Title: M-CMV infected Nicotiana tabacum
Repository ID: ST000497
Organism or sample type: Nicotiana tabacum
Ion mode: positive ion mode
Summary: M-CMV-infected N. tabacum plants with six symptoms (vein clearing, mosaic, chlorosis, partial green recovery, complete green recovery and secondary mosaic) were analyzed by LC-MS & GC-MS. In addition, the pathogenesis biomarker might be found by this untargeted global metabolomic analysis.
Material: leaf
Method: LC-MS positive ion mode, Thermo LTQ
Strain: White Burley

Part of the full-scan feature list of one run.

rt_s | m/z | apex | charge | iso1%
90 | 289.2 | 1.6e4 | - | -
90 | 290.2 | 1.5e4 | - | -
90 | 333.3 | 1.2e4 | - | -
90 | 273.1 | 1.2e4 | - | -
90 | 314.2 | 1.2e4 | - | -
90 | 590.3 | 5.5e4 | - | -
90 | 612.3 | 1.8e4 | 1 | 28
90 | 371.2 | 1.5e4 | - | -
90 | 589.5 | 1.5e4 | - | -
90 | 369.2 | 1.4e4 | - | -
90 | 218.1 | 1.3e4 | - | -
90 | 456.3 | 1.2e4 | - | -
90 | 421.1 | 1.2e4 | - | -
90 | 252.1 | 1.2e4 | - | -
91 | 157.1 | 6.1e4 | - | -
91 | 89.1 | 5.5e4 | - | -
91 | 292.3 | 1.6e4 | - | -
91 | 368.2 | 1.4e4 | - | -
91 | 397.3 | 1.4e4 | - | -
91 | 421.9 | 1.4e4 | - | -
91 | 453.3 | 1.2e4 | - | -
91 | 413.1 | 4.1e4 | - | -
91 | 587.2 | 3.7e4 | 1 | 30
92 | 262.3 | 4.1e4 | - | -
92 | 581.2 | 2.7e4 | - | -
92 | 584.2 | 2.6e4 | - | -
92 | 86.0 | 2.5e4 | - | -
92 | 475.5 | 2.4e4 | - | -
92 | 154.1 | 2.2e4 | - | -
92 | 365.2 | 1.2e4 | - | -
92 | 367.3 | 1.1e4 | - | -
92 | 409.9 | 5.6e4 | - | -
92 | 348.3 | 4.0e4 | - | -
92 | 347.3 | 4.0e4 | - | -
92 | 337.4 | 3.5e4 | - | -
92 | 476.6 | 1.9e4 | - | -
92 | 344.2 | 1.5e4 | - | -
92 | 275.3 | 1.4e4 | - | -
93 | 462.1 | 1.5e4 | - | -
93 | 331.4 | 1.1e4 | - | -
93 | 229.3 | 1.6e4 | - | -
93 | 462.5 | 1.2e4 | - | -
93 | 306.2 | 1.1e4 | - | -
94 | 552.2 | 3.4e4 | 1 | 29
94 | 166.1 | 2.4e4 | - | -
94 | 446.1 | 1.9e4 | 1 | 38
94 | 224.1 | 1.6e4 | - | -
94 | 403.9 | 1.2e4 | - | -
94 | 252.1 | 1.2e4 | - | -
94 | 331.2 | 1.1e4 | - | -
94 | 300.2 | 1.1e4 | - | -
94 | 375.3 | 3.0e4 | - | -
94 | 680.2 | 2.8e4 | 1 | 35
94 | 127.1 | 1.8e4 | - | -
94 | 314.1 | 1.4e4 | - | -
94 | 246.2 | 1.3e4 | - | -
94 | 260.1 | 1.4e4 | - | -
95 | 304.1 | 5.6e4 | 1 | 25
95 | 130.1 | 1.7e4 | - | -
95 | 261.1 | 1.6e4 | - | -
95 | 319.2 | 1.5e4 | - | -
95 | 416.3 | 1.4e4 | - | -
95 | 302.2 | 1.2e4 | - | -
95 | 569.5 | 2.7e4 | 1 | 27
95 | 256.2 | 2.2e4 | - | -
95 | 282.2 | 1.5e4 | - | -
95 | 291.3 | 1.1e4 | - | -
95 | 285.3 | 1.1e4 | - | -
96 | 122.0 | 3.2e4 | - | -
96 | 189.1 | 3.0e4 | - | -
96 | 152.1 | 2.2e4 | - | -
96 | 239.1 | 1.8e4 | - | -
96 | 241.1 | 1.3e4 | - | -
96 | 257.1 | 2.6e4 | - | -
96 | 361.3 | 2.6e4 | 1 | 30
96 | 303.3 | 1.9e4 | - | -
97 | 294.2 | 2.5e4 | - | -
97 | 324.2 | 1.4e4 | - | -
97 | 276.3 | 1.4e4 | - | -
97 | 310.2 | 1.2e4 | - | -
97 | 322.4 | 2.7e4 | - | -
97 | 268.1 | 2.0e4 | - | -
97 | 295.2 | 1.1e4 | - | -
97 | 203.1 | 4.3e4 | - | -
97 | 240.2 | 3.4e4 | - | -
98 | 375.4 | 5.1e4 | 1 | 22
98 | 188.1 | 3.0e4 | - | -
98 | 249.1 | 3.2e4 | - | -
98 | 226.2 | 1.4e4 | - | -
98 | 283.2 | 1.2e4 | - | -
99 | 262.3 | 1.8e4 | - | -
99 | 234.1 | 1.4e4 | - | -
99 | 221.1 | 4.2e4 | - | -
99 | 194.1 | 1.8e4 | - | -
99 | 440.7 | 1.3e4 | - | -
100 | 317.4 | 1.8e4 | - | -
100 | 261.2 | 1.5e4 | - | -
100 | 311.2 | 1.5e4 | - | -
100 | 267.2 | 1.4e4 | - | -
100 | 371.2 | 2.1e4 | 1 | 38
